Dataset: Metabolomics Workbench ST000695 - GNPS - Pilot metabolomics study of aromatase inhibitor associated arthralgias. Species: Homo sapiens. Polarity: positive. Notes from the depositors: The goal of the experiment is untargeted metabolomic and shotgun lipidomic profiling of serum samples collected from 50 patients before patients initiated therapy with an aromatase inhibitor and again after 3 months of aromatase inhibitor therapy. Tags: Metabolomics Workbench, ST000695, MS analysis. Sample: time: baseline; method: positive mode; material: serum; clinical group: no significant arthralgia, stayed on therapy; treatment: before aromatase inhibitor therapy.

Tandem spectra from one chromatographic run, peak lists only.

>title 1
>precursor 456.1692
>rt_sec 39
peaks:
pk 59.053 1.4
pk 101.096 1.1
pk 115.110 0.9
pk 147.098 0.9
pk 159.140 2.4
pk 203.166 1.4
pk 217.183 1.6
pk 439.328 13.6
pk 447.815 2.0
pk 456.170 100.0
$$$$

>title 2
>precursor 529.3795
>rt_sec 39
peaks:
pk 114.893 6.3
pk 119.086 23.0
pk 135.077 12.4
pk 189.147 5.9
pk 327.203 14.5
pk 328.204 7.7
pk 415.207 15.2
pk 416.220 61.7
pk 520.871 40.1
pk 529.383 100.0
$$$$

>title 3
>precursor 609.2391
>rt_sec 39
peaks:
pk 116.968 9.2
pk 195.036 100.0
pk 609.239 31.3
$$$$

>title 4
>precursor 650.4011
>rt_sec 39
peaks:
pk 119.087 6.7
pk 203.143 2.1
pk 219.174 60.5
pk 281.135 2.1
pk 387.178 2.1
pk 415.210 31.1
pk 432.240 6.1
pk 456.167 4.4
pk 456.182 2.2
pk 650.407 100.0
$$$$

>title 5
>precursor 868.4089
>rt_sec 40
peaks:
pk 453.167 100.0
pk 454.172 95.1
$$$$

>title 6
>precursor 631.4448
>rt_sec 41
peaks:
pk 437.193 100.0
pk 453.164 3.8
pk 622.937 4.6
pk 631.451 57.3
$$$$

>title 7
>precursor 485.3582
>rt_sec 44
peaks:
pk 89.062 7.9
pk 133.084 8.3
pk 145.119 8.6
pk 189.145 10.9
pk 191.126 6.4
pk 203.166 8.7
pk 450.356 7.2
pk 468.367 8.0
pk 476.838 54.4
pk 485.355 100.0
$$$$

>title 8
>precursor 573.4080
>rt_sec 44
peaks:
pk 319.087 3.4
pk 379.108 4.3
pk 453.156 23.9
pk 513.178 100.0
pk 556.408 3.8
pk 564.901 8.5
pk 573.409 79.8
$$$$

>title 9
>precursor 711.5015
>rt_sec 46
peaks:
pk 280.097 7.1
pk 415.213 6.2
pk 416.217 7.4
pk 437.196 8.6
pk 453.163 29.9
pk 454.172 9.9
pk 513.175 5.0
pk 651.278 3.9
pk 651.318 9.6
pk 711.502 100.0
$$$$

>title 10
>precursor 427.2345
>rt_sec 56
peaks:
pk 59.064 54.3
pk 89.058 2.0
pk 101.058 2.2
pk 119.087 8.2
pk 133.083 6.6
pk 284.179 11.5
pk 350.210 2.7
pk 410.288 11.6
pk 410.321 21.8
pk 427.236 100.0
$$$$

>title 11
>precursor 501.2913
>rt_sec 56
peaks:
pk 59.063 9.5
pk 119.082 6.8
pk 119.095 3.2
pk 230.249 6.6
pk 448.353 4.1
pk 484.360 11.7
pk 501.297 100.0
$$$$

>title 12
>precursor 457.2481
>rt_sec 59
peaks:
pk 59.064 19.9
pk 133.102 4.1
pk 161.132 11.4
pk 198.989 3.2
pk 337.208 6.8
pk 422.335 3.4
pk 423.245 5.4
pk 440.270 9.7
pk 440.349 4.6
pk 457.250 100.0
$$$$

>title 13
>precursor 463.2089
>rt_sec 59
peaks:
pk 59.063 27.7
pk 329.187 2.1
pk 342.019 6.5
pk 422.180 8.4
pk 454.814 1.2
pk 463.212 100.0
$$$$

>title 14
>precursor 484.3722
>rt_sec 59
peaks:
pk 59.053 13.8
pk 159.099 11.3
pk 389.339 17.3
pk 403.356 50.8
pk 413.332 16.2
pk 413.350 12.6
pk 431.345 40.5
pk 431.367 16.4
pk 449.364 52.3
pk 467.364 100.0
$$$$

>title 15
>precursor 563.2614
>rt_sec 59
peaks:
pk 59.063 13.9
pk 59.088 1.3
pk 116.975 0.9
pk 195.038 11.2
pk 561.463 3.0
pk 563.266 100.0
$$$$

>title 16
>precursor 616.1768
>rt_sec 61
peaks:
pk 89.063 0.6
pk 459.272 1.6
pk 498.141 0.7
pk 541.139 0.5
pk 557.162 10.3
pk 599.427 0.9
pk 601.156 1.6
pk 607.925 2.1
pk 616.174 100.0
$$$$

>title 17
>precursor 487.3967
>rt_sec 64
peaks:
pk 119.082 31.6
pk 134.068 29.8
pk 171.140 25.2
pk 195.049 80.7
pk 281.249 48.5
pk 299.251 100.0
pk 317.267 45.8
pk 416.349 91.8
pk 434.361 67.0
pk 470.406 97.5
$$$$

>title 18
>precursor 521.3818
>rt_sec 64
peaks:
pk 59.053 10.1
pk 145.122 4.1
pk 184.068 7.0
pk 217.102 5.7
pk 219.174 5.1
pk 354.185 4.8
pk 448.173 15.4
pk 504.238 100.0
pk 512.874 42.0
pk 521.384 62.6
$$$$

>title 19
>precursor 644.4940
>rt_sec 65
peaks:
pk 59.053 2.6
pk 133.090 1.9
pk 159.134 4.0
pk 217.185 5.9
pk 230.248 14.5
pk 319.244 2.3
pk 391.301 1.9
pk 573.447 5.4
pk 627.475 12.1
pk 644.489 100.0
$$$$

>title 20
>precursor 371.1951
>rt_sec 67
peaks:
pk 59.063 100.0
pk 175.018 15.5
pk 195.036 21.8
pk 232.979 13.8
pk 268.265 87.4
pk 310.975 17.5
pk 311.185 12.7
pk 315.136 19.7
pk 326.293 19.0
pk 371.199 99.0
$$$$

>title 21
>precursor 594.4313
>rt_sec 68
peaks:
pk 59.051 2.9
pk 159.139 4.5
pk 279.159 3.6
pk 281.241 2.9
pk 299.260 7.0
pk 316.292 2.9
pk 467.167 3.0
pk 577.277 5.5
pk 585.921 17.6
pk 594.430 100.0
$$$$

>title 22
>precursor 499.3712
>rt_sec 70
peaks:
pk 59.054 22.8
pk 59.064 33.0
pk 87.077 18.7
pk 103.077 15.3
pk 173.158 17.0
pk 205.145 14.4
pk 482.355 36.7
pk 490.851 100.0
pk 491.361 29.6
pk 499.364 81.1
$$$$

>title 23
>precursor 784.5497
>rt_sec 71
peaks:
pk 371.215 2.9
pk 387.219 7.4
pk 387.227 4.4
pk 784.551 100.0
$$$$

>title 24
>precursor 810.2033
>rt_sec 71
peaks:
pk 397.201 20.2
pk 557.164 3.5
pk 616.173 100.0
pk 810.202 89.7
$$$$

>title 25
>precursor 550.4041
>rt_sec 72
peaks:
pk 59.051 8.3
pk 103.074 8.0
pk 119.050 7.6
pk 191.129 9.6
pk 399.197 26.8
pk 477.166 17.3
pk 533.243 14.9
pk 533.269 13.7
pk 541.886 20.4
pk 550.404 100.0
$$$$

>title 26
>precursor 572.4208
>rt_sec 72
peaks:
pk 115.113 5.1
pk 133.084 6.9
pk 149.028 3.8
pk 295.230 6.7
pk 306.245 5.5
pk 537.414 14.0
pk 555.399 8.0
pk 555.424 9.9
pk 563.896 13.4
pk 572.420 100.0
$$$$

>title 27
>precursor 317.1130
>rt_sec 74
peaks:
pk 135.122 3.7
pk 136.931 6.1
pk 148.138 2.6
pk 246.229 6.6
pk 256.963 35.4
pk 264.245 5.1
pk 282.241 7.9
pk 282.259 6.2
pk 300.256 16.3
pk 317.116 100.0
$$$$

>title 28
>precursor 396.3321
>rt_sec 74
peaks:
pk 71.089 5.2
pk 89.061 15.2
pk 101.062 12.2
pk 133.087 17.2
pk 149.022 69.9
pk 239.151 18.3
pk 261.153 7.7
pk 379.207 29.9
pk 379.305 100.0
pk 396.328 47.8
$$$$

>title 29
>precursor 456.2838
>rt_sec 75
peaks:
pk 59.063 15.0
pk 60.065 2.3
pk 98.098 1.8
pk 120.083 1.2
pk 156.139 16.7
pk 223.171 1.6
pk 263.123 2.3
pk 397.221 3.6
pk 439.311 3.0
pk 456.288 100.0
$$$$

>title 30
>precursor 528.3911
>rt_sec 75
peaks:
pk 87.044 13.2
pk 159.138 12.5
pk 191.128 15.6
pk 205.145 12.1
pk 387.278 30.6
pk 475.379 32.3
pk 493.385 26.7
pk 511.388 60.3
pk 519.886 12.9
pk 528.390 100.0
$$$$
